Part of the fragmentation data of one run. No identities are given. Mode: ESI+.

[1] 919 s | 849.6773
173.0951 (4)
175.1119 (4)
184.0729 (31)
191.1064 (23)
192.1094 (5)
407.3312 (13)
408.3341 (6)
425.3413 (100)
426.3443 (28)
427.3466 (4)
493.3295 (5)
495.3074 (17)

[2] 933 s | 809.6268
168.0782 (5)
184.0728 (100)
185.0752 (4)
381.2970 (94)
382.3004 (21)
383.3029 (2)
449.3386 (6)
450.3406 (2)
451.3167 (4)

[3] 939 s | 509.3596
259.1664 (23)
273.1833 (5)
369.2394 (11)
507.3096 (8)
509.3591 (100)

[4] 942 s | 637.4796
197.0907 (5)
212.1150 (6)
491.2095 (6)
550.2574 (13)
637.4781 (100)

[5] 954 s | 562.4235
76.0760 (18)
476.2571 (27)
477.2625 (25)
503.2440 (16)
504.2514 (22)
505.2561 (16)
515.2430 (29)
536.2410 (20)
537.2847 (21)
547.2689 (47)
550.2588 (16)
562.4209 (100)

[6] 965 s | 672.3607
96.0808 (3)
212.0681 (4)
230.0780 (100)
231.0821 (6)
388.3946 (5)
389.3957 (2)
468.3193 (10)
469.3231 (2)
470.3181 (11)
471.3201 (2)
640.3333 (40)
641.3377 (14)
642.3314 (41)
643.3353 (9)
672.3585 (5)

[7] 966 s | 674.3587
76.0760 (3)
95.0857 (2)
96.0806 (3)
212.0679 (4)
230.0782 (100)
231.0816 (8)
388.3938 (4)
468.3199 (11)
469.3229 (3)
470.3185 (11)
471.3206 (3)
640.3331 (39)
641.3363 (13)
642.3317 (43)
643.3353 (14)
644.3391 (3)
672.3594 (4)
674.3579 (6)

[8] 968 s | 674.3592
95.0857 (2)
96.0806 (2)
212.0675 (4)
230.0779 (100)
231.0814 (7)
388.3936 (4)
468.3198 (9)
469.3222 (3)
470.3181 (9)
471.3208 (3)
488.3272 (2)
640.3329 (38)
641.3367 (13)
642.3311 (42)
643.3344 (13)
644.3374 (2)
672.3590 (4)
674.3581 (5)

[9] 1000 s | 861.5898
184.0728 (100)
185.0751 (5)
582.2842 (9)
583.2916 (17)
584.2950 (4)
861.5908 (19)

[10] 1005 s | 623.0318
289.9436 (12)
312.3250 (30)
331.9523 (15)
351.9597 (10)
393.9699 (29)
413.9757 (17)
415.9716 (16)
455.9861 (31)
475.9951 (27)
477.9885 (41)
540.0060 (72)
558.0172 (32)
623.0321 (100)

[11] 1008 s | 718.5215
95.0866 (5)
103.0501 (10)
149.0552 (100)
197.1895 (6)
238.2169 (16)
248.1991 (6)
256.2276 (6)
266.2106 (23)
274.2366 (13)
284.2225 (31)
285.2251 (5)
302.2327 (14)
552.4610 (5)
570.4732 (75)
571.4760 (25)
682.5019 (8)
700.5088 (6)
718.5212 (17)

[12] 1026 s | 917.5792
259.1691 (6)
503.2440 (12)
521.2545 (10)
552.2740 (18)
553.2766 (7)
565.2446 (26)
566.2478 (8)
579.2604 (58)
580.2652 (30)
581.2695 (8)
606.2487 (9)
607.2554 (32)
608.2579 (11)
639.2816 (55)
640.2853 (22)
885.5535 (10)
886.5573 (6)
917.5793 (100)

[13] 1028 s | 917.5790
259.1688 (14)
503.2431 (15)
521.2549 (12)
552.2729 (22)
553.2762 (8)
565.2448 (29)
566.2487 (9)
579.2607 (65)
580.2644 (34)
581.2693 (8)
606.2469 (12)
607.2547 (33)
608.2579 (13)
639.2814 (60)
640.2850 (23)
885.5543 (10)
886.5559 (6)
917.5793 (100)

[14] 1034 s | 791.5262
168.0777 (6)
184.0728 (100)
185.0768 (7)
497.3098 (5)
788.6158 (8)
789.6195 (6)
791.5294 (26)

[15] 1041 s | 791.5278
86.0965 (4)
124.9988 (4)
168.0773 (7)
184.0727 (100)
185.0754 (8)
497.3071 (11)
788.6169 (9)
789.6185 (6)
791.5273 (46)

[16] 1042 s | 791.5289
86.0958 (4)
125.0002 (5)
168.0778 (6)
184.0726 (100)
185.0755 (10)
196.0714 (4)
497.3083 (11)
788.6169 (9)
789.6205 (5)
791.5281 (43)

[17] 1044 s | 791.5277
86.0970 (2)
124.9996 (3)
168.0782 (4)
184.0727 (100)
185.0761 (10)
186.0777 (3)
497.3091 (3)
769.5943 (5)
770.5976 (4)
787.6050 (4)
788.6160 (9)
789.6193 (4)
791.5286 (11)

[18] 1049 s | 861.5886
184.0726 (100)
185.0759 (7)
551.2658 (5)
567.2611 (6)
582.2839 (28)
583.2910 (66)
584.2948 (18)
585.3008 (5)
857.7177 (4)
861.5901 (75)

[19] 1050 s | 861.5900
184.0728 (100)
185.0751 (6)
535.2333 (5)
536.2388 (4)
551.2683 (6)
567.2602 (9)
568.2643 (5)
582.2831 (29)
583.2909 (69)
584.2935 (26)
585.2973 (5)
857.7222 (5)
861.5904 (82)

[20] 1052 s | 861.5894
104.1071 (4)
184.0728 (100)
185.0760 (7)
535.2347 (4)
551.2656 (5)
567.2610 (7)
568.2673 (4)
582.2847 (28)
583.2907 (65)
584.2943 (22)
585.2986 (5)
857.7245 (3)
861.5897 (61)

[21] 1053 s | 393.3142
95.0860 (6)
97.0643 (6)
123.1165 (5)
157.1008 (13)
183.1162 (8)
195.1166 (7)
197.1321 (6)
214.1342 (7)
268.1820 (6)
376.2593 (15)
391.3343 (7)
393.3147 (100)

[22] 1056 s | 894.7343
155.0851 (6)
157.1006 (7)
184.0728 (5)
197.1323 (4)
241.1577 (5)
277.1947 (15)
278.1987 (4)
279.2099 (11)
291.2106 (8)
389.3200 (48)
390.3236 (13)
407.3305 (61)
408.3343 (17)
421.3462 (100)
422.3496 (32)
423.3533 (4)
438.3729 (4)
461.3389 (12)

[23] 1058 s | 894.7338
155.0853 (7)
157.1007 (8)
184.0729 (16)
197.1324 (4)
277.1945 (15)
278.1971 (4)
279.2094 (11)
291.2095 (8)
389.3203 (43)
390.3238 (14)
407.3304 (57)
408.3331 (20)
421.3461 (100)
422.3496 (34)
423.3531 (5)
438.3717 (4)
461.3384 (15)
462.3414 (5)

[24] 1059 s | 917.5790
503.2437 (12)
521.2540 (10)
552.2725 (21)
553.2763 (7)
565.2439 (28)
566.2478 (9)
579.2597 (62)
580.2641 (32)
581.2682 (7)
606.2467 (12)
607.2541 (35)
608.2580 (13)
639.2811 (57)
640.2845 (23)
799.5523 (6)
885.5527 (12)
886.5563 (7)
917.5787 (100)

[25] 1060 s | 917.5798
503.2441 (13)
521.2545 (10)
552.2727 (20)
553.2764 (7)
565.2446 (25)
566.2476 (9)
579.2603 (59)
580.2647 (29)
581.2678 (8)
606.2471 (12)
607.2545 (33)
608.2585 (12)
639.2814 (53)
640.2841 (23)
799.5527 (6)
885.5532 (11)
886.5562 (7)
917.5792 (100)

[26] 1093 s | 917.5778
503.2445 (11)
521.2548 (9)
552.2730 (18)
553.2771 (6)
565.2451 (23)
566.2482 (8)
579.2606 (53)
580.2653 (28)
581.2693 (6)
606.2481 (11)
607.2550 (31)
608.2586 (11)
639.2822 (49)
640.2849 (19)
799.5538 (6)
885.5541 (12)
886.5573 (8)
917.5802 (100)

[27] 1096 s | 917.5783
503.2434 (11)
521.2537 (9)
552.2726 (18)
553.2760 (6)
565.2441 (23)
566.2471 (8)
579.2599 (52)
580.2642 (27)
581.2677 (6)
606.2473 (10)
607.2544 (31)
608.2579 (11)
639.2811 (47)
640.2843 (20)
799.5518 (7)
885.5527 (13)
886.5562 (8)
917.5790 (100)

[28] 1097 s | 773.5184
124.9988 (4)
184.0726 (100)
185.0759 (5)
195.0019 (6)
311.2568 (3)
495.2923 (15)
496.2966 (4)
519.2958 (5)
773.5181 (50)

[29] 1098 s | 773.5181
104.1068 (4)
124.9990 (4)
184.0727 (100)
185.0758 (6)
195.0024 (7)
495.2917 (13)
496.2931 (5)
519.2933 (5)
773.5177 (47)

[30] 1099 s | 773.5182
104.1064 (4)
184.0724 (100)
195.0011 (6)
311.2587 (5)
495.2921 (28)
496.2955 (8)
519.2923 (13)
773.5166 (93)

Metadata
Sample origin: Lamellodysidea (sponge)
Setting: Solomon Islands
Extract: dichloromethane-methanol (1:1)
Method: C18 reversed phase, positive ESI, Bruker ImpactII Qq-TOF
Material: frozen sponge tissue
Data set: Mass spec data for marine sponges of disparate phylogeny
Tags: Marine sponge, Natural products
